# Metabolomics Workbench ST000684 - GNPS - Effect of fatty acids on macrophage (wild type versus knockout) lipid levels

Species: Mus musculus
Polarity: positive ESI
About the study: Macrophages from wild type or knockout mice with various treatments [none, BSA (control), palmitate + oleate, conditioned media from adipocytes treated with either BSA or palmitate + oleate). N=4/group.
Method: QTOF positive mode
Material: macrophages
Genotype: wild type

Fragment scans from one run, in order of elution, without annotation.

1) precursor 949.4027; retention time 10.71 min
[301.1387,2]
[612.8801,11]
[613.8761,4]
[613.8986,4]
[643.9319,3]
[644.9414,32]
[645.9485,17]
[932.7969,2]
[932.8293,4]
[949.3972,100]

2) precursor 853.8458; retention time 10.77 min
[551.5030,44]
[552.5068,72]
[566.5229,5]
[579.5347,57]
[580.5375,100]
[608.5697,4]
[714.7100,4]
[780.7592,14]
[851.1025,4]

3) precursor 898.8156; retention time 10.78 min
[549.5281,6]
[551.5379,22]
[577.5508,5]
[599.5400,4]
[611.5397,4]
[625.5417,8]
[627.5250,3]
[639.5518,6]
[881.7950,18]
[898.8183,100]

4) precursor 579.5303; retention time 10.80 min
[301.1408,100]
[579.5334,31]

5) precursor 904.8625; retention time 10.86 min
[575.5016,7]
[577.5159,12]
[579.5314,12]
[603.5327,100]
[605.5479,94]
[607.5635,19]
[631.5589,26]
[633.5795,10]

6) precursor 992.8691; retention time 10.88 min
[102.0915,20]
[144.1022,7]
[579.5294,8]
[580.5220,5]
[647.5910,3]
[871.7734,10]
[872.7635,8]
[932.7723,17]
[975.7499,3]
[992.8756,100]

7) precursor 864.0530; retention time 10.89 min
[563.5397,31]
[564.5427,65]
[565.5446,3]
[577.5150,10]
[578.5211,20]
[589.5536,42]
[590.5582,100]
[591.5652,6]
[846.7954,24]

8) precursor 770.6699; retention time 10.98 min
[369.3514,100]
[629.5443,4]
[655.5693,4]

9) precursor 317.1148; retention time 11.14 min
[57.0715,2]
[88.1127,7]
[128.9510,6]
[234.0729,3]
[256.9629,8]
[256.9759,6]
[257.2741,8]
[258.2508,2]
[282.2516,4]
[317.1158,100]

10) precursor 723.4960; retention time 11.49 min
[301.1443,1]
[551.3354,1]
[603.5315,6]
[607.3917,4]
[608.5582,1]
[608.5825,2]
[625.5200,11]
[663.4526,13]
[706.4872,3]
[723.4979,100]

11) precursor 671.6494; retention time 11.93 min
[123.1162,2]
[393.2948,3]
[551.5040,7]
[573.4841,10]
[635.1024,3]
[635.6036,3]
[669.5281,1]
[669.9876,1]
[670.0112,1]
[671.6414,100]

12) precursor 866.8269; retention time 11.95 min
[567.5557,7]
[577.5189,7]
[579.5330,56]
[593.5701,8]
[671.6428,5]
[672.1442,4]
[681.5820,5]
[806.6047,2]
[866.8228,100]

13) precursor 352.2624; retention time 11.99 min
[74.0981,100]

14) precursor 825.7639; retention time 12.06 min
[551.5040,48]
[552.5072,100]
[686.6653,12]
[687.1718,6]
[752.7272,7]

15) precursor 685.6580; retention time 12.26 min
[123.1169,2]
[149.0215,1]
[279.1569,1]
[391.2847,2]
[468.4129,1]
[649.1140,3]
[649.6143,2]
[683.4772,1]
[685.6580,100]

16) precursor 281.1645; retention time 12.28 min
[121.0283,4]
[122.0317,4]
[123.0337,3]
[149.0226,58]
[150.0263,83]
[151.0281,100]
[205.0843,3]
[206.0886,7]
[207.0908,17]
[281.1648,25]

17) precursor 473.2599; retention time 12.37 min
[59.0625,13]
[88.1124,4]
[301.1402,9]
[378.9139,4]
[413.2664,79]
[414.2704,9]
[415.2741,3]
[456.4177,3]
[473.2667,100]
